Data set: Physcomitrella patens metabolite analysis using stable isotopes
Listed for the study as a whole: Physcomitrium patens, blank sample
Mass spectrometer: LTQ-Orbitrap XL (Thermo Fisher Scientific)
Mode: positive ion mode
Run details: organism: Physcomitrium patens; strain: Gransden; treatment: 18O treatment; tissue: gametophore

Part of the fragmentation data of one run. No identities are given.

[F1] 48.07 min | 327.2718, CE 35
mz INTENSITY
309.215 999
249.247 87
213.155 76
227.175 66
291.272 48
143.130 45

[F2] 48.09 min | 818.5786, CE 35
mz INTENSITY
639.417 999
335.318 383
621.437 162
361.239 121
783.455 85
547.564 78
638.730 55
337.361 50
801.145 43

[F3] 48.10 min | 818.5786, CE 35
mz INTENSITY
801.429 999
640.615 767
783.861 630
678.275 309
751.826 282
314.110 178
528.081 176
337.291 173
761.615 133
693.691 130

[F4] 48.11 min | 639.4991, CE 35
mz INTENSITY
621.451 999
547.478 455
529.459 144
565.493 131
335.279 106
555.359 89
287.172 72
285.233 71
337.212 68
269.307 65

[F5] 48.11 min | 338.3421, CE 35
mz INTENSITY
321.251 999
303.273 747
268.263 65
240.269 50
198.202 50
177.172 49
212.176 46
226.232 46

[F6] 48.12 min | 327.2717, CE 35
mz INTENSITY
309.171 999
249.271 80
213.062 63
227.131 51
129.011 49
291.237 48
143.054 42
281.286 42

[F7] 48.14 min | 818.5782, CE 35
mz INTENSITY
639.423 999
335.283 352
621.478 152
361.255 100
783.468 87
547.486 57
337.309 42

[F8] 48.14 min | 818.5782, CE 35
mz INTENSITY
801.381 999
640.268 869
719.354 545
783.842 531
335.728 526
681.526 408
707.001 343
361.417 319
317.223 270
781.390 249

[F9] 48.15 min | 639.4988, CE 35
mz INTENSITY
621.507 999
547.408 500
529.418 142
565.472 97
555.477 92
335.268 79
337.345 77
369.280 64
603.566 58
269.256 57

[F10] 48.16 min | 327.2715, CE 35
mz INTENSITY
309.213 999
249.198 86
213.152 54
227.073 53

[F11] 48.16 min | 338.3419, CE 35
mz INTENSITY
321.196 999
303.268 735
254.280 62
149.183 58
226.245 52
268.331 47
282.192 46
212.250 45
198.198 41

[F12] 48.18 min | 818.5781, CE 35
mz INTENSITY
639.398 999
335.260 355
621.530 165
361.358 116
783.263 92
547.445 68
337.312 44

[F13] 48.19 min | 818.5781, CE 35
mz INTENSITY
640.543 999
800.769 738
784.519 727
766.770 575
336.297 529
508.562 511
729.138 499
638.925 476
597.444 442
311.156 440

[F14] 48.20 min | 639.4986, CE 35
mz INTENSITY
621.459 999
547.554 374
529.458 173
565.428 149
335.301 77
287.329 72
555.361 68
285.157 61
541.519 59
361.365 53

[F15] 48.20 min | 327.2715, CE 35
mz INTENSITY
309.236 999
213.134 79
129.075 56
227.193 51
291.310 44

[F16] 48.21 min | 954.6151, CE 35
mz INTENSITY
613.340 999
935.368 900
935.972 530
483.390 516
708.587 492
937.911 406
918.572 385
909.580 370
770.531 358
698.380 346

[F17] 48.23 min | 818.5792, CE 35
mz INTENSITY
639.443 999
335.218 377
621.545 171
361.264 110
783.452 85
547.462 68
337.389 43

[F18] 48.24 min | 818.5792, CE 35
mz INTENSITY
801.317 999
640.332 846
639.338 599
801.960 524
527.548 498
551.236 483
630.974 383
406.258 317
506.588 291
702.389 290

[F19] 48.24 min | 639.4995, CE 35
mz INTENSITY
621.427 999
547.445 464
529.449 191
287.262 93
285.230 87
555.295 86
565.398 85
337.401 66
335.253 66
541.497 65

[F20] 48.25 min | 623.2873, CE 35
mz INTENSITY
605.229 999
545.284 118
562.355 44

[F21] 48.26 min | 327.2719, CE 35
mz INTENSITY
309.201 999
249.305 72
227.170 68
213.113 61
129.134 46
291.223 42

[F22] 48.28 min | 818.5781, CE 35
mz INTENSITY
639.406 999
335.245 357
621.483 180
361.316 119
783.219 100
547.404 55
337.368 41

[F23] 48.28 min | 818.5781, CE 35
mz INTENSITY
640.499 999
335.391 400
373.374 280
639.337 255
671.153 224
362.657 214
783.664 203
606.510 185
624.164 160
464.702 159

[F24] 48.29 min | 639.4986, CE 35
mz INTENSITY
621.433 999
547.488 429
529.473 189
565.525 99
335.228 95
555.587 95
287.262 91
285.286 69
541.468 67
337.403 62

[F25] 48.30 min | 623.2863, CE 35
mz INTENSITY
605.216 999
545.341 129

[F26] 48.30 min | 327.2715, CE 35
mz INTENSITY
309.173 999
249.191 71
213.248 67
227.181 65
143.089 54
291.322 42

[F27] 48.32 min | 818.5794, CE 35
mz INTENSITY
639.408 999
335.260 359
621.543 129
361.310 107
783.317 75
547.504 51
337.349 45

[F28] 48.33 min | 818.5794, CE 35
mz INTENSITY
801.535 999
640.443 986
639.532 551
336.160 498
335.268 271
594.691 270
362.291 246
631.373 237
537.898 208
563.639 196

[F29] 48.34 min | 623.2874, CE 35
mz INTENSITY
605.267 999
545.339 127

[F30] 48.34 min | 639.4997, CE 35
mz INTENSITY
621.445 999
547.498 490
529.409 134
565.568 91
285.254 81
337.362 74
555.464 73
287.329 71
335.189 68
603.460 63
